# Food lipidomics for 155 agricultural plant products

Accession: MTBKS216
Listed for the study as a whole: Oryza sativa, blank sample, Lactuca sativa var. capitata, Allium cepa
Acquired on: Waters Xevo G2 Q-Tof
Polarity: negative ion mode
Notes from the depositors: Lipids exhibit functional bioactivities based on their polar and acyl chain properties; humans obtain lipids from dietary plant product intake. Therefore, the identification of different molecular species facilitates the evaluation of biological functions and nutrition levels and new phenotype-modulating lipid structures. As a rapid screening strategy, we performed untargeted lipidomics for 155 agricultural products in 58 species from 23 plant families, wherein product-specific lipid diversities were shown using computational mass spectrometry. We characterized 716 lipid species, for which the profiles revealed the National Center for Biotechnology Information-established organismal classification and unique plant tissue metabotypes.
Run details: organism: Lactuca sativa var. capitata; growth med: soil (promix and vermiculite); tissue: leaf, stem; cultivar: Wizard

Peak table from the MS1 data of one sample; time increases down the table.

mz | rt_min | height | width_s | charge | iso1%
210.951 | 0.20 | 6.1e2 | 1 | - | -
182.951 | 0.20 | 3.0e2 | 1 | - | -
214.882 | 0.20 | 2.2e2 | 1 | - | -
162.837 | 0.21 | 3.7e2 | 4 | - | -
141.864 | 0.21 | 3.4e2 | 2 | - | -
168.904 | 0.22 | 2.3e2 | 2 | - | -
158.976 | 0.22 | 2.0e2 | 2 | - | -
322.712 | 0.22 | 1.9e2 | 2 | - | -
145.950 | 0.24 | 2.3e2 | 2 | - | -
142.883 | 0.24 | 2.8e2 | 4 | - | -
149.048 | 0.24 | 2.6e2 | 2 | - | -
194.084 | 0.24 | 2.1e2 | 3 | - | -
115.005 | 0.24 | 1.9e2 | 2 | - | -
114.026 | 0.24 | 1.6e2 | 4 | - | -
123.054 | 0.24 | 1.5e2 | 3 | - | -
129.975 | 0.25 | 6.5e2 | 3 | - | -
131.034 | 0.25 | 4.8e2 | 2 | - | -
242.051 | 0.25 | 3.7e2 | 2 | - | -
116.984 | 0.25 | 2.0e2 | 2 | - | -
519.066 | 0.25 | 3.0e2 | 1 | - | -
481.113 | 0.25 | 2.5e2 | 4 | - | -
213.093 | 0.25 | 2.4e2 | 2 | - | -
387.119 | 0.26 | 6.1e2 | 3 | - | -
488.192 | 0.26 | 4.3e2 | 6 | - | -
134.043 | 0.26 | 3.1e2 | 3 | - | -
145.010 | 0.26 | 6.5e2 | 5 | - | -
429.123 | 0.26 | 3.8e2 | 4 | - | -
114.988 | 0.26 | 3.1e2 | 3 | - | -
145.055 | 0.26 | 2.0e2 | 3 | - | -
119.033 | 0.27 | 4.9e2 | 3 | - | -
196.945 | 0.27 | 2.2e2 | 3 | - | -
431.104 | 0.27 | 5.8e2 | 4 | - | -
225.061 | 0.27 | 3.9e2 | 4 | - | -
275.089 | 0.27 | 2.8e2 | 2 | - | -
433.210 | 0.27 | 2.5e2 | 4 | - | -
583.191 | 0.27 | 2.5e2 | 3 | - | -
127.001 | 0.27 | 2.1e2 | 4 | - | -
387.155 | 0.27 | 1.9e2 | 4 | - | -
203.076 | 0.27 | 1.6e2 | 4 | - | -
213.151 | 0.28 | 4.6e2 | 2 | - | -
428.173 | 0.28 | 4.4e2 | 2 | - | -
166.049 | 0.28 | 3.8e2 | 3 | - | -
191.016 | 0.30 | 2.1e2 | 3 | - | -
236.007 | 0.31 | 3.7e2 | 3 | - | -
153.021 | 0.32 | 1.8e2 | 3 | - | -
644.166 | 0.32 | 1.8e2 | 5 | - | -
180.923 | 0.32 | 5.8e2 | 2 | - | -
404.107 | 0.32 | 5.6e2 | 2 | - | -
137.005 | 0.32 | 2.9e2 | 1 | - | -
117.017 | 0.32 | 2.5e2 | 7 | - | -
255.030 | 0.32 | 2.5e2 | 4 | - | -
439.109 | 0.33 | 3.5e2 | 1 | - | -
315.056 | 0.33 | 1.8e2 | 3 | - | -
205.934 | 0.33 | 1.7e2 | 2 | - | -
438.202 | 0.33 | 4.8e2 | 1 | - | -
320.714 | 0.33 | 2.2e2 | 2 | - | -
715.209 | 0.34 | 5.3e2 | 2 | - | -
411.178 | 0.34 | 4.8e2 | 4 | - | -
375.202 | 0.34 | 3.6e2 | 2 | - | -
341.047 | 0.35 | 3.1e2 | 1 | - | -
327.214 | 0.35 | 5.5e2 | 2 | - | -
242.174 | 0.36 | 5.1e2 | 2 | - | -
160.841 | 0.36 | 3.3e2 | 4 | - | -
162.839 | 0.36 | 2.6e2 | 3 | - | -
213.114 | 0.37 | 2.8e2 | 1 | - | -
210.948 | 0.37 | 5.0e2 | 2 | - | -
142.881 | 0.37 | 1.9e2 | 3 | - | -
168.906 | 0.37 | 1.8e2 | 3 | - | -
206.972 | 0.37 | 4.8e2 | 3 | - | -
178.979 | 0.37 | 3.6e2 | 2 | - | -
189.861 | 0.37 | 2.9e2 | 2 | - | -
138.020 | 0.37 | 1.7e2 | 2 | - | -
109.044 | 0.38 | 3.0e2 | 2 | - | -
141.870 | 0.38 | 2.1e2 | 2 | - | -
187.861 | 0.39 | 3.4e2 | 3 | - | -
109.040 | 0.40 | 6.7e2 | 1 | - | -
329.231 | 0.40 | 4.2e2 | 3 | - | -
232.763 | 0.40 | 5.3e2 | 2 | - | -
146.937 | 0.40 | 3.1e2 | 2 | - | -
212.895 | 0.40 | 2.6e2 | 2 | - | -
210.895 | 0.40 | 3.6e2 | 1 | - | -
159.889 | 0.40 | 2.5e2 | 2 | - | -
161.886 | 0.40 | 2.1e2 | 2 | - | -
102.949 | 0.41 | 4.6e2 | 2 | - | -
230.769 | 0.41 | 2.7e2 | 2 | - | -
142.884 | 0.41 | 2.2e2 | 4 | - | -
184.914 | 0.41 | 1.7e2 | 3 | - | -
276.737 | 0.42 | 3.4e2 | 3 | - | -
256.955 | 0.42 | 3.0e2 | 2 | - | -
166.911 | 0.42 | 2.0e2 | 2 | - | -
210.950 | 0.42 | 4.8e2 | 1 | - | -
139.896 | 0.42 | 1.6e2 | 2 | - | -
182.955 | 0.42 | 1.6e2 | 2 | - | -
224.906 | 0.43 | 2.0e2 | 2 | - | -
320.715 | 0.43 | 3.1e2 | 2 | - | -
252.999 | 0.43 | 1.8e2 | 2 | - | -
136.863 | 0.44 | 4.4e2 | 2 | - | -
137.009 | 0.45 | 2.2e2 | 5 | - | -
210.952 | 0.45 | 5.3e2 | 1 | - | -
178.978 | 0.45 | 3.7e2 | 3 | - | -
162.838 | 0.45 | 2.0e2 | 2 | - | -
141.864 | 0.45 | 1.7e2 | 3 | - | -
189.857 | 0.45 | 3.8e2 | 4 | - | -
341.045 | 0.46 | 2.1e2 | 2 | - | -
252.995 | 0.47 | 2.1e2 | 2 | - | -
168.887 | 0.47 | 2.5e2 | 4 | - | -
146.940 | 0.47 | 1.8e2 | 2 | - | -
144.882 | 0.48 | 2.5e2 | 2 | - | -
160.842 | 0.48 | 4.2e2 | 4 | - | -
162.839 | 0.49 | 4.4e2 | 7 | - | -
134.986 | 0.49 | 1.6e2 | 3 | - | -
219.845 | 0.50 | 3.2e2 | 3 | - | -
322.710 | 0.50 | 2.0e2 | 1 | - | -
182.916 | 0.50 | 4.7e2 | 1 | - | -
142.871 | 0.50 | 1.6e2 | 1 | - | -
256.952 | 0.52 | 3.0e2 | 2 | - | -
187.858 | 0.52 | 3.0e2 | 2 | - | -
164.839 | 0.52 | 2.1e2 | 1 | - | -
187.862 | 0.53 | 5.0e2 | 6 | - | -
141.869 | 0.53 | 4.1e2 | 3 | - | -
137.011 | 0.54 | 3.2e2 | 2 | - | -
197.807 | 0.54 | 1.5e2 | 2 | - | -
189.855 | 0.55 | 2.4e2 | 3 | - | -
164.833 | 0.55 | 2.8e2 | 2 | - | -
102.949 | 0.55 | 2.3e2 | 3 | - | -
184.917 | 0.57 | 3.1e2 | 1 | - | -
180.840 | 0.58 | 6.0e2 | 2 | - | -
146.939 | 0.58 | 2.0e2 | 2 | - | -
136.861 | 0.58 | 1.8e2 | 2 | - | -
187.866 | 0.58 | 3.2e2 | 3 | - | -
182.953 | 0.58 | 2.7e2 | 2 | - | -
180.927 | 0.59 | 3.5e2 | 3 | - | -
206.975 | 0.59 | 2.6e2 | 2 | - | -
276.738 | 0.59 | 2.3e2 | 1 | - | -
168.891 | 0.59 | 2.1e2 | 2 | - | -
221.844 | 0.60 | 3.4e2 | 3 | - | -
141.864 | 0.60 | 2.5e2 | 3 | - | -
109.044 | 0.60 | 2.7e2 | 2 | - | -
144.878 | 0.60 | 1.8e2 | 1 | - | -
256.953 | 0.60 | 2.9e2 | 2 | - | -
239.068 | 0.61 | 2.2e2 | 2 | - | -
137.010 | 0.62 | 2.4e2 | 3 | - | -
125.873 | 0.62 | 1.9e2 | 1 | - | -
162.839 | 0.63 | 5.8e2 | 7 | - | -
219.846 | 0.63 | 3.3e2 | 2 | - | -
318.720 | 0.63 | 1.7e2 | 3 | - | -
203.934 | 0.63 | 1.8e2 | 2 | - | -
206.969 | 0.65 | 2.0e2 | 3 | - | -
174.955 | 0.65 | 1.7e2 | 3 | - | -
182.924 | 0.65 | 3.8e2 | 3 | - | -
134.863 | 0.65 | 3.6e2 | 3 | - | -
141.868 | 0.65 | 2.8e2 | 4 | - | -
187.861 | 0.66 | 5.5e2 | 10 | - | -
189.857 | 0.66 | 4.2e2 | 4 | - | -
252.999 | 0.66 | 1.6e2 | 2 | - | -
214.880 | 0.67 | 2.8e2 | 2 | - | -
168.889 | 0.67 | 2.1e2 | 2 | - | -
252.992 | 0.67 | 3.6e2 | 3 | - | -
197.809 | 0.68 | 2.4e2 | 1 | - | -
236.101 | 0.68 | 1.9e2 | 3 | - | -
134.866 | 0.68 | 4.3e2 | 7 | - | -
180.923 | 0.68 | 5.6e2 | 7 | - | -
132.867 | 0.68 | 4.2e2 | 3 | - | -
276.740 | 0.70 | 3.3e2 | 1 | - | -
293.173 | 0.70 | 3.7e2 | 2 | - | -
106.041 | 0.72 | 1.6e2 | 2 | - | -
141.865 | 0.72 | 4.8e2 | 2 | - | -
188.858 | 0.72 | 1.6e2 | 3 | - | -
132.868 | 0.72 | 3.6e2 | 5 | - | -
168.886 | 0.72 | 1.7e2 | 3 | - | -
293.177 | 0.73 | 6.4e2 | 5 | - | -
109.038 | 0.73 | 3.4e2 | 2 | - | -
295.048 | 0.74 | 3.6e2 | 1 | - | -
195.812 | 0.74 | 3.8e2 | 3 | - | -
320.717 | 0.74 | 2.5e2 | 1 | - | -
210.950 | 0.74 | 5.3e2 | 6 | - | -
178.979 | 0.74 | 2.9e2 | 8 | - | -
182.917 | 0.75 | 2.0e2 | 3 | - | -
278.740 | 0.75 | 1.9e2 | 3 | - | -
191.854 | 0.75 | 1.8e2 | 2 | - | -
180.840 | 0.76 | 6.8e2 | 4 | - | -
180.924 | 0.77 | 4.4e2 | 2 | - | -
164.839 | 0.78 | 2.9e2 | 2 | - | -
182.922 | 0.79 | 5.0e2 | 2 | - | -
134.865 | 0.79 | 4.6e2 | 8 | - | -
293.180 | 0.79 | 5.2e2 | 1 | - | -
134.867 | 0.79 | 3.1e2 | 2 | - | -
219.845 | 0.79 | 2.2e2 | 4 | - | -
252.999 | 0.79 | 1.8e2 | 2 | - | -
212.898 | 0.80 | 1.6e2 | 2 | - | -
295.040 | 0.81 | 1.9e2 | 2 | - | -
311.220 | 0.81 | 1.8e2 | 3 | - | -
176.846 | 0.82 | 6.8e2 | 2 | - | -
146.936 | 0.82 | 2.0e2 | 3 | - | -
174.956 | 0.83 | 2.3e2 | 1 | - | -
195.812 | 0.83 | 1.7e2 | 2 | - | -
182.919 | 0.83 | 3.7e2 | 3 | - | -
143.869 | 0.83 | 1.9e2 | 2 | - | -
291.194 | 0.84 | 2.6e2 | 2 | - | -
136.863 | 0.84 | 2.6e2 | 2 | - | -
